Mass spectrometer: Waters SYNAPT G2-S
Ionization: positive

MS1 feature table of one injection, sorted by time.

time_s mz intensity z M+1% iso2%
49 251.148 2.0e3 - - -
49 376.220 1.6e3 - - -
49 325.211 1.3e3 - - -
49 210.149 1.3e3 - - -
49 232.096 1.3e3 - - -
49 128.070 9.7e2 - - -
51 279.156 2.6e3 - - -
51 342.227 2.5e3 - - -
51 250.143 2.5e3 - - -
51 228.159 2.2e3 - - -
51 280.153 2.0e3 - - -
51 223.107 1.8e3 - - -
51 315.227 1.8e3 - - -
51 329.155 1.6e3 - - -
51 291.121 1.6e3 - - -
51 341.137 1.2e3 - - -
51 220.106 1.2e3 - - -
52 208.097 2.8e3 - - -
52 168.065 2.8e3 - - -
52 280.094 2.7e3 - - -
52 240.159 2.6e3 - - -
52 224.128 2.5e3 - - -
52 236.091 1.7e3 - - -
52 253.142 1.6e3 - - -
52 295.151 1.3e3 - - -
52 156.102 1.1e3 - - -
52 302.195 1.0e3 - - -
52 242.102 1.0e3 - - -
52 208.134 1.0e3 - - -
52 249.133 1.0e3 - - -
52 255.102 9.1e2 - - -
52 231.080 7.5e2 - - -
53 167.106 2.8e3 - - -
53 396.237 2.3e3 - - -
53 200.164 1.6e3 - - -
53 186.112 1.5e3 - - -
53 328.210 1.4e3 - - -
53 198.112 1.3e3 - - -
53 231.043 1.3e3 - - -
53 324.191 1.1e3 - - -
53 303.098 1.0e3 - - -
53 178.050 1.0e3 - - -
53 343.222 1.0e3 - - -
53 281.100 9.1e2 - - -
53 182.117 8.6e2 - - -
53 212.092 8.2e2 - - -
53 272.131 6.6e2 - - -
53 485.082 6.6e2 - - -
54 251.139 2.2e3 - - -
54 271.096 1.8e3 - - -
54 416.299 1.1e3 - - -
54 122.024 1.1e3 - - -
54 236.136 9.2e2 - - -
54 447.126 7.9e2 - - -
54 275.126 7.7e2 - - -
55 168.101 1.4e3 - - -
55 181.109 1.1e3 - - -
55 299.054 7.7e2 - - -
56 253.155 2.4e3 - - -
56 230.079 1.8e3 - - -
56 413.119 1.6e3 - - -
56 319.104 1.4e3 - - -
56 392.190 8.4e2 - - -
56 286.109 7.3e2 - - -
56 135.055 7.3e2 - - -
56 322.105 5.2e2 - - -
57 397.145 1.3e3 - - -
57 148.112 7.5e2 - - -
57 106.065 6.0e2 - - -
58 449.100 9.3e2 - - -
58 244.029 9.0e2 - - -
59 172.075 7.2e2 - - -
59 254.157 5.9e2 - - -
60 375.256 2.5e3 1 21 -
60 150.091 2.5e3 - - -
60 179.081 9.3e2 - - -
60 247.107 8.8e2 - - -
60 401.215 6.4e2 - - -
61 250.045 1.9e3 - - -
61 387.162 1.3e3 - - -
61 156.065 1.0e3 - - -
61 103.955 9.2e2 - - -
61 287.055 7.4e2 - - -
61 237.134 7.4e2 - - -
61 114.091 6.4e2 - - -
61 135.092 6.1e2 - - -
61 267.021 5.6e2 - - -
62 761.218 2.2e3 1 45 -
62 536.163 1.6e3 1 53 36
62 836.237 1.1e3 - - -
62 355.069 8.8e2 - - -
62 224.066 8.4e2 - - -
62 151.086 7.5e2 - - -
62 282.907 7.2e2 - - -
62 313.132 7.2e2 - - -
62 792.667 6.2e2 - - -
62 284.944 6.0e2 - - -
62 137.069 5.6e2 - - -
62 124.024 5.4e2 - - -
63 160.097 1.9e3 - - -
63 236.122 1.9e3 - - -
63 136.087 1.5e3 - - -
63 112.087 1.4e3 - - -
63 163.086 1.3e3 - - -
63 300.917 8.7e2 - - -
63 359.124 8.5e2 - - -
63 155.118 6.9e2 - - -
63 349.133 5.9e2 - - -
63 244.036 5.8e2 - - -
63 266.933 5.7e2 - - -
64 282.118 2.7e3 1 21 -
64 309.145 1.9e3 - - -
64 550.627 1.3e3 - - -
64 281.050 1.0e3 - - -
64 175.086 8.3e2 - - -
64 277.119 7.8e2 - - -
64 253.164 6.6e2 - - -
64 185.098 6.3e2 - - -
64 503.113 5.9e2 - - -
64 341.925 5.8e2 - - -
64 415.037 5.3e2 - - -
64 152.082 5.3e2 - - -
65 486.501 2.7e3 1 51 -
65 218.078 1.8e3 - - -
65 228.123 1.2e3 - - -
65 265.114 1.0e3 - - -
65 206.082 1.0e3 - - -
65 142.097 9.7e2 - - -
65 439.171 8.4e2 - - -
65 209.092 8.1e2 - - -
65 230.248 8.0e2 - - -
65 239.103 7.4e2 - - -
65 146.071 7.2e2 - - -
65 111.055 6.3e2 - - -
65 121.076 6.2e2 - - -
65 315.086 6.2e2 - - -
65 156.076 5.7e2 - - -
65 178.097 5.2e2 - - -
67 122.071 2.7e3 - - -
67 297.144 2.4e3 - - -
67 362.368 1.8e3 - - -
67 240.268 1.5e3 - - -
67 282.109 1.3e3 - - -
67 268.299 1.3e3 - - -
67 113.071 1.1e3 - - -
67 423.196 8.1e2 - - -
67 279.094 7.7e2 - - -
67 301.107 7.5e2 - - -
67 388.393 6.7e2 - - -
67 267.143 6.6e2 - - -
67 386.123 5.6e2 - - -
67 272.111 5.6e2 - - -
68 134.060 2.2e3 - - -
68 267.136 1.4e3 - - -
68 417.131 1.1e3 - - -
68 296.124 9.5e2 - - -
68 260.125 7.9e2 - - -
68 241.118 6.2e2 - - -
68 231.170 5.5e2 - - -
69 175.047 2.4e3 - - -
69 252.108 1.6e3 - - -
69 329.192 1.6e3 - - -
69 403.135 1.4e3 - - -
69 185.093 1.2e3 - - -
69 402.097 8.7e2 - - -
69 525.020 8.3e2 - - -
69 326.133 8.2e2 - - -
69 125.047 7.8e2 - - -
69 366.057 7.2e2 - - -
69 268.034 7.1e2 - - -
69 341.064 6.7e2 - - -
69 423.138 5.6e2 - - -
69 331.128 5.3e2 - - -
70 294.109 2.9e3 1 24 -
70 335.099 2.4e3 - - -
70 324.120 2.1e3 - - -
70 170.081 1.9e3 - - -
70 509.047 1.5e3 - - -
70 493.073 1.3e3 - - -
70 284.008 9.6e2 - - -
70 326.195 9.6e2 - - -
70 197.091 8.7e2 - - -
70 255.133 8.4e2 - - -
70 234.050 8.3e2 - - -
70 164.070 7.9e2 - - -
70 411.198 7.8e2 - - -
70 250.093 7.3e2 - - -
70 339.083 7.1e2 - - -
70 229.066 6.8e2 - - -
70 288.086 6.6e2 - - -
70 573.135 6.2e2 - - -
70 314.134 6.2e2 - - -
70 459.125 6.2e2 - - -
70 471.079 6.0e2 - - -
71 182.080 2.4e3 - - -
71 196.095 1.8e3 - - -
71 346.080 1.8e3 - - -
71 330.107 1.5e3 - - -
71 375.097 1.2e3 - - -
71 212.120 1.1e3 - - -
71 253.061 9.8e2 - - -
71 267.133 9.0e2 - - -
71 289.032 8.3e2 - - -
71 387.091 7.0e2 - - -
71 286.088 6.7e2 - - -
71 387.139 6.0e2 - - -
71 343.150 5.6e2 - - -
71 290.135 5.4e2 - - -
72 240.121 1.5e3 - - -
72 345.167 1.3e3 - - -
72 427.171 1.2e3 - - -
72 385.088 1.1e3 - - -
72 185.081 6.1e2 - - -
73 246.133 2.9e3 - - -
73 365.110 2.0e3 - - -
73 265.079 1.5e3 - - -
73 349.136 1.2e3 - - -
73 250.024 1.2e3 - - -
73 369.114 1.1e3 - - -
73 252.084 9.5e2 - - -
73 429.187 8.2e2 - - -
73 401.153 6.8e2 - - -
73 397.124 6.1e2 - - -
73 244.094 5.3e2 - - -
73 250.143 5.3e2 - - -
74 343.114 1.6e3 - - -
74 327.140 1.3e3 - - -
74 120.056 1.3e3 - - -
74 181.107 1.0e3 - - -
74 249.109 7.2e2 - - -
74 331.125 6.8e2 - - -
74 273.060 5.6e2 - - -
74 361.070 5.2e2 - - -
74 397.089 5.2e2 - - -
75 301.064 2.7e3 1 22 -
75 373.125 6.9e2 - - -
75 471.080 6.7e2 - - -
75 399.103 5.3e2 - - -
75 377.043 5.2e2 - - -
76 339.103 9.0e2 - - -
76 355.170 5.4e2 - - -
77 251.091 2.9e3 - - -
77 172.040 2.2e3 - - -
77 307.091 7.7e2 - - -
77 294.142 7.7e2 - - -
77 290.118 7.7e2 - - -
77 355.076 7.6e2 - - -
77 371.145 6.9e2 - - -
77 229.999 6.9e2 - - -
77 311.166 6.3e2 - - -
77 256.114 6.1e2 - - -
77 291.120 5.8e2 - - -
78 477.079 5.6e2 - - -
79 198.076 5.2e2 - - -
80 304.060 1.3e3 - - -
80 243.064 1.2e3 - - -
80 272.091 8.5e2 - - -
80 309.169 7.8e2 - - -
80 374.124 5.4e2 - - -
81 309.109 2.4e3 1 26 -
81 371.073 1.5e3 - - -
81 251.150 1.2e3 - - -
81 283.050 1.2e3 - - -
81 367.077 1.0e3 - - -
81 156.084 8.6e2 - - -
81 351.104 8.3e2 - - -
81 242.100 6.1e2 - - -
83 267.077 1.6e3 - - -
83 268.094 1.5e3 - - -
83 300.084 1.4e3 - - -
83 325.088 1.4e3 - - -
83 212.103 1.3e3 - - -
83 134.071 8.5e2 - - -
83 249.135 5.9e2 - - -
83 305.300 5.2e2 - - -
84 226.068 1.5e3 - - -
84 170.092 1.1e3 - - -
84 251.063 7.7e2 - - -
84 105.070 6.3e2 - - -
84 187.123 6.2e2 - - -
84 358.147 5.5e2 - - -
85 121.065 2.8e3 - - -
85 242.102 5.8e2 - - -
86 230.092 6.8e2 - - -
86 301.949 6.0e2 - - -
86 303.139 5.7e2 - - -
87 324.058 2.7e3 - - -
87 299.952 2.0e3 - - -
87 283.978 1.7e3 - - -
87 227.101 1.0e3 - - -
87 341.062 9.0e2 - - -
87 273.093 7.8e2 - - -
87 294.136 7.5e2 - - -
87 253.159 7.3e2 - - -
87 389.157 6.7e2 - - -
87 341.114 6.7e2 - - -
87 381.070 6.1e2 - - -
87 473.082 6.0e2 - - -
87 248.103 5.4e2 - - -
88 246.023 2.2e3 - - -
88 284.109 2.0e3 - - -
88 355.099 1.5e3 - - -
88 374.120 1.2e3 1 41 -
88 269.992 1.2e3 - - -
88 370.959 1.1e3 - - -
88 281.088 1.1e3 - - -
88 133.052 8.8e2 - - -
88 310.146 8.6e2 - - -
88 320.128 8.6e2 - - -
88 285.075 8.3e2 - - -
88 190.133 7.7e2 - - -
88 254.018 7.5e2 - - -
88 317.100 7.3e2 - - -
88 279.119 7.1e2 - - -
88 331.078 6.9e2 - - -
88 284.092 6.6e2 - - -
88 511.037 6.5e2 - - -
88 289.069 6.4e2 - - -
88 283.122 6.4e2 - - -
88 279.135 6.0e2 - - -
88 263.098 5.8e2 - - -
88 323.108 5.6e2 - - -
88 251.102 5.5e2 - - -
89 270.076 2.0e3 - - -
89 210.076 1.5e3 - - -
89 425.155 1.5e3 1 29 -
89 455.073 1.4e3 1 42 -
89 265.116 1.4e3 - - -
89 216.063 1.4e3 - - -
89 253.119 1.4e3 - - -
89 282.112 1.2e3 - - -
89 195.076 1.2e3 - - -
89 212.164 1.1e3 - - -
89 228.100 9.7e2 - - -
89 308.086 9.7e2 - - -
89 345.130 9.4e2 - - -
89 297.166 9.2e2 - - -
89 186.087 9.0e2 - - -
89 180.102 8.7e2 - - -
89 180.088 8.6e2 - - -
89 286.050 8.3e2 - - -
89 138.055 8.2e2 - - -
89 249.069 7.6e2 - - -
89 234.084 7.4e2 - - -
89 354.985 7.4e2 - - -
89 112.075 7.1e2 - - -
89 242.138 7.0e2 - - -
89 235.133 7.0e2 - - -
89 336.103 7.0e2 - - -
89 157.098 7.0e2 - - -
89 204.122 6.9e2 - - -
89 263.090 6.8e2 - - -
89 163.075 6.5e2 - - -
89 315.104 6.5e2 - - -
89 128.081 6.4e2 - - -
89 253.151 5.7e2 - - -
89 316.121 5.7e2 - - -
89 293.155 5.6e2 - - -
89 321.167 5.5e2 - - -
89 136.075 5.5e2 - - -
89 205.097 5.3e2 - - -
90 266.137 2.7e3 - - -
90 417.117 2.6e3 1 18 -
90 208.095 2.0e3 - - -
90 122.023 2.0e3 - - -
90 130.086 1.9e3 - - -
90 287.145 1.9e3 - - -
90 257.112 1.9e3 - - -
90 279.093 1.4e3 - - -
90 172.133 1.3e3 - - -
90 197.103 1.2e3 - - -
90 246.110 1.2e3 - - -
90 208.169 1.0e3 - - -
90 397.145 9.6e2 - - -
90 149.096 9.2e2 - - -
90 126.066 8.1e2 - - -
90 195.149 8.1e2 - - -
90 123.079 8.1e2 - - -
90 286.088 7.5e2 - - -
90 239.103 7.3e2 - - -
90 219.115 6.9e2 - - -
90 152.034 6.6e2 - - -
90 216.102 6.4e2 - - -
90 412.143 6.1e2 - - -
90 195.101 6.0e2 - - -
90 172.096 6.0e2 - - -
90 243.134 5.7e2 - - -
90 150.066 5.5e2 - - -
90 193.096 5.4e2 - - -
90 292.058 5.3e2 - - -
91 127.039 2.5e3 - - -
91 372.237 2.5e3 1 25 -
91 230.138 2.1e3 - - -
91 133.043 1.9e3 - - -
91 137.059 1.7e3 - - -
91 151.123 1.7e3 - - -
91 119.035 1.6e3 - - -
91 536.162 1.6e3 - - -
91 270.095 1.0e3 - - -
91 423.197 1.0e3 - - -
